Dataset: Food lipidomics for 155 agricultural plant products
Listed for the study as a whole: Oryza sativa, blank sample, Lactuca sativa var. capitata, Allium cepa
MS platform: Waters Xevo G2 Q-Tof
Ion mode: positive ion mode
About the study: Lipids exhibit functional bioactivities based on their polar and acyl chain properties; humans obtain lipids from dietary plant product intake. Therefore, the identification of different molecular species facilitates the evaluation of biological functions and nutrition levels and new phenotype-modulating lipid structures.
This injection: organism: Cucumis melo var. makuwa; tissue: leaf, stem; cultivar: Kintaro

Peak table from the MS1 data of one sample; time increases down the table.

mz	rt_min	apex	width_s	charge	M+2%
796.775	8.74	4.1e2	6	-	-
796.732	8.74	4.0e2	3	-	-
892.548	8.74	3.9e2	2	-	-
888.805	8.74	3.7e2	3	-	-
759.565	8.74	3.6e2	3	-	-
691.499	8.74	3.4e2	3	-	-
746.670	8.75	1.5e3	3	-	-
863.791	8.75	9.0e2	4	-	-
732.663	8.75	7.4e2	5	1	-
929.839	8.75	6.4e2	2	-	-
709.585	8.75	5.1e2	2	-	-
170.130	8.75	1.4e3	6	-	-
712.486	8.75	1.0e3	8	-	-
139.124	8.75	5.4e2	2	-	-
822.748	8.75	3.5e2	3	-	-
695.465	8.76	3.4e2	3	-	-
169.134	8.76	1.5e3	26	-	-
745.664	8.76	5.2e2	3	-	-
826.800	8.76	5.2e2	3	-	-
706.654	8.77	1.1e3	2	1	-
1021.874	8.77	1.1e3	4	-	-
712.687	8.77	6.6e2	1	-	-
207.159	8.77	5.3e2	2	-	-
905.805	8.77	4.7e2	2	-	-
890.807	8.77	3.4e2	5	-	-
836.749	8.77	3.4e2	4	-	-
746.680	8.77	1.4e3	3	1	-
865.793	8.77	9.3e2	5	-	-
427.384	8.77	5.4e2	3	-	-
716.507	8.77	4.5e2	3	-	-
137.108	8.77	4.3e2	2	-	-
782.566	8.77	4.1e2	4	-	-
695.455	8.77	3.4e2	4	-	-
951.844	8.78	9.0e2	2	-	-
183.149	8.78	8.7e2	2	-	-
538.446	8.78	3.9e2	2	-	-
836.781	8.78	3.9e2	4	-	-
673.597	8.78	3.8e2	2	-	-
872.573	8.78	1.1e3	14	-	-
690.502	8.78	1.0e3	2	-	-
826.777	8.78	8.4e2	2	-	-
747.622	8.78	5.7e2	1	-	-
848.762	8.78	4.7e2	2	-	-
747.705	8.78	4.3e2	1	-	-
714.466	8.78	3.4e2	2	-	-
992.859	8.79	6.9e2	5	-	-
1020.864	8.79	1.1e3	3	-	-
149.025	8.79	1.1e3	2	-	-
756.546	8.79	5.9e2	1	-	-
907.526	8.79	3.7e2	6	-	-
780.547	8.80	6.1e2	1	-	-
991.858	8.80	4.2e2	1	-	-
745.656	8.80	4.0e2	2	-	-
794.724	8.80	3.4e2	2	-	-
128.108	8.80	1.0e3	15	-	-
852.783	8.80	5.8e2	3	-	-
156.135	8.80	5.0e2	2	-	-
875.788	8.80	4.5e2	2	-	-
693.440	8.80	4.4e2	7	-	-
892.524	8.80	3.7e2	2	-	-
714.492	8.81	7.2e2	2	-	-
757.559	8.81	4.4e2	4	-	-
862.770	8.81	4.0e2	4	-	-
1280.353	8.81	1.5e3	4	1	-
538.435	8.81	7.4e2	2	-	-
894.543	8.81	7.3e2	5	-	-
927.798	8.81	6.1e2	3	-	-
1066.894	8.81	3.3e2	4	-	-
866.812	8.82	1.1e3	4	-	-
967.827	8.82	7.8e2	5	-	-
678.610	8.82	5.8e2	5	1	-
1320.359	8.82	4.6e2	3	-	-
718.652	8.82	4.2e2	2	-	-
158.156	8.82	3.5e2	2	-	-
537.441	8.82	1.2e3	11	-	-
895.520	8.82	6.2e2	1	-	-
1282.329	8.82	5.1e2	2	-	-
993.841	8.82	5.0e2	1	-	-
713.493	8.82	4.6e2	2	-	-
183.152	8.82	4.4e2	3	-	-
1317.388	8.82	4.2e2	4	-	-
748.592	8.82	3.7e2	2	-	-
756.559	8.82	6.7e2	1	-	-
920.844	8.82	5.8e2	2	-	-
1054.673	8.82	5.4e2	1	-	-
950.846	8.82	5.1e2	2	-	-
1004.851	8.82	4.4e2	2	-	-
1063.910	8.82	3.8e2	2	-	-
873.570	8.82	3.7e2	4	-	-
1007.842	8.83	1.3e3	4	-	-
995.861	8.83	3.7e2	4	-	-
1080.903	8.83	3.4e2	3	-	-
690.631	8.83	1.1e3	5	-	-
1281.344	8.83	8.3e2	5	-	-
691.608	8.83	6.4e2	3	-	-
874.766	8.84	7.6e2	2	-	-
967.806	8.84	4.7e2	2	-	-
129.098	8.84	4.2e2	2	-	-
757.568	8.84	4.0e2	2	-	-
839.775	8.84	3.9e2	2	-	-
